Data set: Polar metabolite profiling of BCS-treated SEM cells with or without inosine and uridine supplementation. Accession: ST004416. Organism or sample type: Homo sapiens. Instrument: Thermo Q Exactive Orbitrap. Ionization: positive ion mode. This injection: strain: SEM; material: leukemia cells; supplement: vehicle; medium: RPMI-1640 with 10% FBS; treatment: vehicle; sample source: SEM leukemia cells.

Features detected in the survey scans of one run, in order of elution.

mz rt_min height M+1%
424.108 9.20 1.1e5 -
184.004 9.22 5.1e5 -
323.060 9.22 1.8e5 -
680.478 9.22 1.8e5 -
190.107 9.22 1.8e5 -
734.567 9.22 1.3e5 -
300.201 9.22 1.1e5 -
396.113 9.22 8.9e4 -
96.044 9.22 8.6e4 -
368.118 9.22 8.1e4 -
255.064 9.23 3.4e5 -
649.464 9.23 3.0e5 -
721.505 9.23 2.8e5 -
212.164 9.23 2.6e5 -
360.149 9.23 2.4e5 -
126.055 9.23 2.0e5 -
810.598 9.23 1.9e5 -
178.071 9.23 1.6e5 -
281.139 9.23 1.3e5 -
218.066 9.23 1.2e5 -
757.087 9.25 3.7e5 -
320.060 9.25 2.9e5 -
188.091 9.25 1.7e5 -
482.405 9.25 1.6e5 -
310.111 9.25 1.6e5 -
200.164 9.25 1.2e5 -
230.175 9.25 1.2e5 -
166.086 9.25 9.8e4 -
175.148 9.25 9.0e4 -
215.055 9.27 4.8e5 -
490.140 9.27 3.2e5 -
417.044 9.27 3.0e5 -
227.183 9.27 2.6e5 -
173.201 9.27 2.4e5 -
287.087 9.27 2.2e5 -
329.061 9.27 2.1e5 -
277.055 9.27 1.9e5 -
164.143 9.27 1.8e5 -
347.097 9.27 1.5e5 -
481.099 9.27 1.5e5 -
418.118 9.27 1.5e5 -
127.039 9.27 1.2e5 -
514.121 9.27 1.2e5 -
422.337 9.27 1.2e5 -
123.080 9.27 1.2e5 -
123.092 9.27 1.0e5 -
124.039 9.27 9.5e4 -
506.257 9.27 8.9e4 -
142.123 9.27 8.8e4 -
114.091 9.29 3.8e5 -
381.042 9.29 2.7e5 -
343.123 9.29 2.2e5 -
308.097 9.29 2.0e5 -
473.032 9.29 1.4e5 -
128.071 9.29 1.3e5 -
378.102 9.29 1.3e5 -
407.081 9.29 1.2e5 -
351.091 9.29 1.2e5 -
165.018 9.29 1.0e5 -
184.007 9.31 7.5e5 -
307.065 9.31 7.1e5 16
233.065 9.31 6.4e5 -
366.072 9.31 4.7e5 31
235.092 9.31 3.2e5 -
209.154 9.31 1.5e5 -
790.620 9.31 1.5e5 -
111.055 9.31 1.3e5 -
72.044 9.31 1.3e5 -
118.050 9.31 1.0e5 -
176.055 9.31 1.0e5 -
130.010 9.31 9.7e4 -
325.076 9.33 7.1e5 -
451.050 9.33 4.3e5 -
190.034 9.33 3.6e5 -
314.107 9.33 3.5e5 -
245.065 9.33 3.1e5 -
215.066 9.33 3.0e5 -
113.023 9.33 2.5e5 -
243.049 9.33 2.5e5 -
424.089 9.33 2.4e5 -
187.071 9.33 2.3e5 -
361.076 9.33 2.1e5 -
255.047 9.33 2.1e5 -
173.056 9.33 2.0e5 -
444.134 9.33 1.9e5 -
197.044 9.33 1.5e5 -
450.053 9.33 1.4e5 -
415.084 9.33 1.0e5 -
156.029 9.35 7.8e5 -
128.034 9.35 5.3e5 -
175.023 9.35 4.1e5 -
472.129 9.35 3.1e5 -
663.453 9.35 2.8e5 -
285.094 9.35 2.8e5 -
229.199 9.35 2.8e5 -
277.139 9.35 2.3e5 -
74.060 9.35 1.7e5 -
283.078 9.35 1.4e5 -
277.199 9.35 1.4e5 -
380.118 9.35 1.4e5 -
449.090 9.35 1.4e5 -
301.066 9.35 1.3e5 -
207.061 9.35 1.3e5 -
279.090 9.35 1.2e5 -
106.086 9.35 9.5e4 -
371.314 9.35 9.0e4 -
162.039 9.35 8.2e4 -
129.018 9.37 8.2e5 -
146.045 9.37 7.1e5 -
208.045 9.37 6.3e5 -
215.016 9.37 6.1e5 -
157.013 9.37 5.7e5 -
433.039 9.37 4.6e5 -
216.050 9.37 3.4e5 -
412.088 9.37 3.4e5 -
249.000 9.37 3.0e5 -
266.087 9.37 2.8e5 -
211.045 9.37 2.7e5 -
255.008 9.37 2.3e5 -
235.056 9.37 2.2e5 -
184.049 9.37 1.6e5 -
208.169 9.37 1.5e5 -
201.039 9.37 9.3e4 -
339.344 9.39 6.0e5 -
132.029 9.39 4.4e5 -
787.602 9.39 3.3e5 -
442.099 9.39 2.6e5 -
234.060 9.39 2.6e5 -
164.055 9.39 2.5e5 -
193.034 9.39 2.1e5 -
258.060 9.39 2.1e5 -
762.591 9.39 2.0e5 -
144.029 9.39 1.5e5 -
394.352 9.39 1.5e5 -
507.078 9.39 1.5e5 -
126.018 9.39 1.4e5 -
408.046 9.39 1.3e5 -
159.029 9.39 1.3e5 -
332.044 9.39 1.3e5 -
291.082 9.41 4.5e5 -
348.069 9.41 3.4e5 -
352.320 9.41 3.3e5 -
225.072 9.41 2.4e5 -
251.041 9.41 2.3e5 -
425.053 9.41 1.9e5 -
451.119 9.41 1.6e5 -
160.060 9.43 2.0e5 -
212.065 9.43 1.7e5 -
100.039 9.43 1.4e5 -
314.146 9.43 1.3e5 -
71.939 9.43 1.2e5 -
189.039 9.43 1.1e5 -
344.227 9.43 1.0e5 -
385.061 9.45 8.6e5 -
251.087 9.45 8.5e5 -
276.071 9.45 7.8e5 -
184.141 9.45 7.8e5 -
386.092 9.45 7.5e5 -
304.065 9.45 7.4e5 -
294.081 9.45 6.8e5 -
112.039 9.45 6.6e5 -
288.071 9.45 6.0e5 -
532.115 9.45 5.7e5 -
185.092 9.45 5.5e5 -
206.066 9.45 5.2e5 -
214.071 9.45 4.9e5 -
148.066 9.45 4.5e5 -
427.087 9.45 3.8e5 -
350.071 9.45 3.7e5 -
203.066 9.45 3.5e5 -
242.066 9.45 3.4e5 -
445.097 9.45 3.3e5 -
167.082 9.45 3.3e5 -
436.107 9.45 3.2e5 -
130.055 9.45 3.2e5 -
367.098 9.45 2.8e5 -
306.081 9.45 2.7e5 -
148.055 9.45 2.5e5 -
132.077 9.45 2.5e5 -
335.097 9.45 2.3e5 -
194.054 9.45 2.2e5 -
245.076 9.45 2.2e5 -
202.071 9.45 2.1e5 -
405.113 9.45 2.0e5 -
85.048 9.45 1.9e5 -
149.057 9.45 1.6e5 -
193.159 9.45 1.6e5 -
273.071 9.45 1.6e5 -
172.061 9.45 1.4e5 -
168.069 9.45 1.4e5 -
154.050 9.45 1.4e5 -
248.041 9.45 1.3e5 -
230.175 9.45 1.3e5 -
460.110 9.45 1.2e5 -
438.095 9.45 1.2e5 -
155.045 9.45 1.1e5 -
295.211 9.45 9.7e4 -
264.071 9.47 2.8e5 -
262.103 9.47 2.7e5 -
170.117 9.47 2.0e5 -
